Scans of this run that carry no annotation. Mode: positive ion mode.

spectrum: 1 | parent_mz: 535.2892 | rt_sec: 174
#mass	Rel. Int.
276.1813	7
390.2545	7
408.1851	100
409.1887	24
410.1833	33
411.1865	5
535.2885	58
$$$$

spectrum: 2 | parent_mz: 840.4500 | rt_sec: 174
#mass	Rel. Int.
100.0838	1
128.0818	2
156.0793	5
213.1418	2
243.1554	1
256.1780	1
372.1841	1
383.2844	2
442.1767	1
460.1858	2
462.1996	1
535.2890	1
571.3259	1
598.2951	1
609.3207	3
739.4094	1
804.2379	6
805.2430	3
806.2363	3
807.2398	1
837.4666	1
840.4492	100
$$$$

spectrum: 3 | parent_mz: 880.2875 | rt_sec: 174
#mass	Rel. Int.
140.0828	12
171.9854	6
196.0246	10
214.0369	13
232.1178	4
367.0335	6
390.1286	5
535.2877	11
537.2893	4
591.0781	6
749.4126	8
750.4136	4
784.2929	18
785.2956	8
818.2402	6
820.2699	57
821.2732	25
822.2705	26
823.2705	9
844.3134	4
878.2631	6
880.2924	100
$$$$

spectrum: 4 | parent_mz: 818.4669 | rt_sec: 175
#mass	Rel. Int.
134.0716	52
135.0752	6
142.0626	5
204.1207	37
205.1237	6
232.1177	100
233.1208	16
247.1667	3
267.1577	6
298.2016	4
393.2105	33
394.2142	10
459.2923	26
460.2957	8
506.2975	3
587.3363	10
588.3389	4
690.4231	6
$$$$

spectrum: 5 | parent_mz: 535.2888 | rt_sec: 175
#mass	Rel. Int.
276.1807	6
390.2539	6
408.1852	100
409.1886	24
410.1826	32
411.1866	5
535.2883	52
$$$$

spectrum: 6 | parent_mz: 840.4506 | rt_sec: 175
#mass	Rel. Int.
116.0435	2
128.0813	3
156.0795	11
180.0280	2
182.0977	3
213.1424	4
243.1548	3
270.1923	3
359.1349	2
372.1851	5
383.2823	3
442.1758	3
460.1855	4
462.1991	2
469.2667	2
535.2886	2
598.2938	3
609.3179	3
804.2386	3
806.2379	2
837.4670	3
840.4494	100
$$$$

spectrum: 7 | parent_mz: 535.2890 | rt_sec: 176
#mass	Rel. Int.
263.1480	6
276.1814	6
390.2537	12
391.2585	3
408.1851	100
409.1880	25
410.1829	31
411.1864	6
535.2881	50
$$$$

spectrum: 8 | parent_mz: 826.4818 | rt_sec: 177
#mass	Rel. Int.
116.0436	20
128.0818	20
156.0795	41
171.1285	11
199.1260	100
200.1285	12
213.1426	16
256.1764	19
270.1939	20
331.1386	13
359.1348	36
383.2832	60
384.2862	15
397.3001	13
430.1742	26
444.1908	37
468.3390	23
513.2759	11
557.2783	35
558.2806	12
571.2938	17
826.4818	26
$$$$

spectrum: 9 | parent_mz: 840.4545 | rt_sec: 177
#mass	Rel. Int.
100.0831	6
116.0435	5
128.0818	13
156.0795	37
180.0269	5
182.0970	7
198.0396	5
213.1425	11
243.1556	7
372.1837	17
373.1877	5
381.2688	5
383.2844	7
442.1757	5
460.1850	8
462.2000	5
469.2680	8
598.2943	9
746.1982	6
806.2187	5
837.4636	8
840.4522	100
$$$$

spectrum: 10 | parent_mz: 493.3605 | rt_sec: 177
#mass	Rel. Int.
100.0825	20
113.0323	79
146.0940	16
236.1860	28
237.1890	5
239.2229	5
254.1973	83
255.2010	14
313.2618	8
321.1932	23
322.2636	6
335.2962	7
350.2598	11
353.3073	6
363.2935	12
366.2570	5
381.3039	100
382.3068	22
383.3100	5
448.2975	10
454.2579	9
493.3606	5
$$$$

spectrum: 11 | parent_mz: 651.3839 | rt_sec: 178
#mass	Rel. Int.
210.1313	9
224.1482	9
253.0547	8
265.0921	4
279.1077	4
297.1197	9
365.1498	9
379.1653	9
380.1641	3
397.1766	21
398.1800	5
411.1931	21
412.1962	5
492.2552	5
506.2726	3
524.2809	5
538.2966	5
619.3566	10
620.3596	3
648.3839	5
649.3854	3
651.3831	100
$$$$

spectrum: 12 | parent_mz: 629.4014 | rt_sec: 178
#mass	Rel. Int.
100.0823	5
196.1515	3
210.1315	100
211.1348	14
224.1483	68
225.1520	11
337.2029	4
593.1125	4
$$$$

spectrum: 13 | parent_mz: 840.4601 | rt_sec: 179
#mass	Rel. Int.
100.0830	15
116.0437	14
128.0814	34
156.0793	100
180.0279	13
182.0984	20
198.0404	15
213.1422	33
243.1550	22
372.1839	53
373.1873	11
383.2835	16
442.1731	11
460.1860	21
462.2015	17
469.2687	19
598.2937	20
599.2963	11
746.1965	27
806.2214	18
837.4621	11
840.4589	93
$$$$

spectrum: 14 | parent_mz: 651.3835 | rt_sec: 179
#mass	Rel. Int.
210.1317	13
224.1486	5
253.0536	3
255.0705	2
265.0913	5
279.1081	3
297.1190	10
365.1496	13
366.1541	2
379.1651	4
397.1770	30
398.1804	6
411.1923	10
412.1962	2
492.2538	6
524.2806	9
525.2863	3
538.2970	3
619.3567	10
620.3601	3
648.3832	3
651.3828	100
$$$$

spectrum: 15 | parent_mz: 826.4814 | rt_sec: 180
#mass	Rel. Int.
100.0830	11
116.0436	23
128.0815	21
156.0796	62
182.0979	11
199.1260	60
213.1429	29
243.1561	12
256.1768	37
331.1383	15
359.1343	37
383.2833	100
384.2865	22
430.1738	17
444.1906	60
445.1931	18
468.3387	20
557.2773	20
571.2930	35
572.2964	12
584.3139	11
826.4805	26
$$$$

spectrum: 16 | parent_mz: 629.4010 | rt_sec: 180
#mass	Rel. Int.
210.1315	100
211.1347	14
224.1483	21
225.1517	3
$$$$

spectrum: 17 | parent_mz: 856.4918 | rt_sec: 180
#mass	Rel. Int.
100.0829	11
116.0441	15
121.0385	14
156.0795	30
183.1290	18
199.1255	15
211.1268	46
229.1390	11
243.1550	16
256.1775	11
270.1939	32
359.1351	16
383.2845	25
397.2990	100
398.3029	27
430.1744	13
442.1742	29
460.1870	15
569.2792	24
596.3162	11
838.4824	15
856.4883	12
$$$$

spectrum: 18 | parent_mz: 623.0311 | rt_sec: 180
#mass	Rel. Int.
210.1310	10
224.1481	15
269.9243	4
287.9355	4
289.9318	5
331.9443	10
337.2036	4
351.9512	6
353.9489	4
393.9641	17
395.9613	4
413.9711	11
415.9668	13
455.9823	17
457.9794	6
475.9892	18
477.9854	33
540.0036	90
541.0078	10
558.0145	26
559.0198	4
623.0320	100
$$$$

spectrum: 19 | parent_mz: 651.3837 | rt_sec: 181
#mass	Rel. Int.
210.1317	15
211.1346	2
224.1482	2
232.1159	2
255.0701	3
265.0913	4
279.1091	3
297.1200	11
365.1493	15
366.1526	3
377.2338	2
379.1664	3
397.1769	38
398.1809	8
411.1938	6
492.2535	6
493.2543	2
524.2810	11
525.2824	3
619.3561	10
620.3596	4
651.3831	100
$$$$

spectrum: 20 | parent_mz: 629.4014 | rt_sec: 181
#mass	Rel. Int.
210.1315	100
211.1349	14
224.1480	14
$$$$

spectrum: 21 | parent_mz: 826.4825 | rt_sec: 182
#mass	Rel. Int.
100.0826	10
116.0436	19
128.0815	18
156.0796	56
182.0979	10
199.1259	22
213.1427	26
243.1555	12
256.1769	39
331.1385	10
359.1346	31
383.2836	100
384.2868	23
444.1904	64
445.1939	17
468.3386	15
499.2596	7
571.2936	36
572.2960	13
584.3142	9
711.4145	8
826.4808	21
$$$$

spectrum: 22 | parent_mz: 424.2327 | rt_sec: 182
#mass	Rel. Int.
88.0447	4
102.0624	4
120.0754	17
320.2484	30
321.2520	6
334.2647	10
356.2269	100
357.2301	25
358.2249	29
359.2271	4
370.2430	34
371.2458	8
372.2407	9
377.0511	4
388.2544	8
392.2046	13
393.2083	3
394.2025	8
406.2208	5
408.2185	3
424.2316	5
$$$$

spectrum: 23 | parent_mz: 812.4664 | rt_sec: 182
#mass	Rel. Int.
116.0436	31
123.0910	5
156.0796	10
182.0435	10
199.1259	6
256.1766	53
257.1794	9
270.1936	12
331.1380	19
359.1344	52
360.1374	13
383.2825	7
430.1740	11
444.1903	100
445.1931	30
446.1913	9
454.3236	8
499.2619	7
557.2775	26
558.2798	9
584.3145	7
812.4624	15
$$$$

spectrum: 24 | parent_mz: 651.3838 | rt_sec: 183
#mass	Rel. Int.
210.1321	14
224.1501	2
232.1156	2
255.0692	2
265.0919	4
279.1093	3
297.1198	9
298.1233	2
365.1493	12
366.1521	2
379.1658	2
397.1770	32
398.1805	7
411.1946	4
492.2536	6
493.2555	2
524.2812	10
525.2839	3
619.3562	9
620.3605	3
648.3823	2
651.3832	100
$$$$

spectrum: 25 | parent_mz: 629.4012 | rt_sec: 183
#mass	Rel. Int.
210.1316	100
211.1348	14
224.1484	12
$$$$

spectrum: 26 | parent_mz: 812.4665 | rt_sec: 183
#mass	Rel. Int.
116.0435	31
123.0907	5
182.0438	9
199.1262	5
256.1769	53
257.1804	9
270.1922	5
331.1382	18
359.1347	47
360.1376	10
410.2373	4
430.1740	6
444.1905	100
445.1941	30
446.1921	8
454.3229	7
499.2589	8
557.2781	26
558.2811	9
584.3145	5
697.4012	5
812.4660	13
$$$$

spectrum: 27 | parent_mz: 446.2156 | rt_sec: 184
#mass	Rel. Int.
374.2589	71
375.2624	16
410.2368	100
411.2397	22
412.2344	29
413.2376	3
444.2912	3
$$$$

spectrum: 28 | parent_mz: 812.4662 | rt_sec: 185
#mass	Rel. Int.
116.0436	30
123.0908	5
182.0439	9
199.1258	4
256.1770	55
257.1804	10
331.1386	17
359.1345	45
360.1374	11
383.2832	4
430.1743	5
444.1906	100
445.1939	28
446.1905	7
454.3235	6
481.2476	4
499.2598	8
557.2778	26
558.2811	9
584.3145	6
697.4007	4
812.4647	13
$$$$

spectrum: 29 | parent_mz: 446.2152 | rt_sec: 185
#mass	Rel. Int.
374.2588	72
375.2632	14
410.2369	100
411.2407	21
412.2351	30
413.2386	4
$$$$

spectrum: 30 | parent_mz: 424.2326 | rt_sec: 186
#mass	Rel. Int.
88.0447	4
102.0625	4
120.0754	15
320.2487	15
321.2520	3
334.2654	5
356.2271	100
357.2303	24
358.2248	28
359.2279	4
370.2432	33
371.2467	8
372.2412	10
388.2545	6
392.2050	10
394.2023	6
406.2213	4
424.2325	4
$$$$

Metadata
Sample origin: Moorena bouillonii
Mass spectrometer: impact HD
Sample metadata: extract: dichloromethane-methanol (2:1); setting: Guam; shrimp association: shrimp; latitude and longitude as deposited: 13.65 N, 144.85 E; material: cyanobacterial biomass
Title: Moorena bouillonii extracts
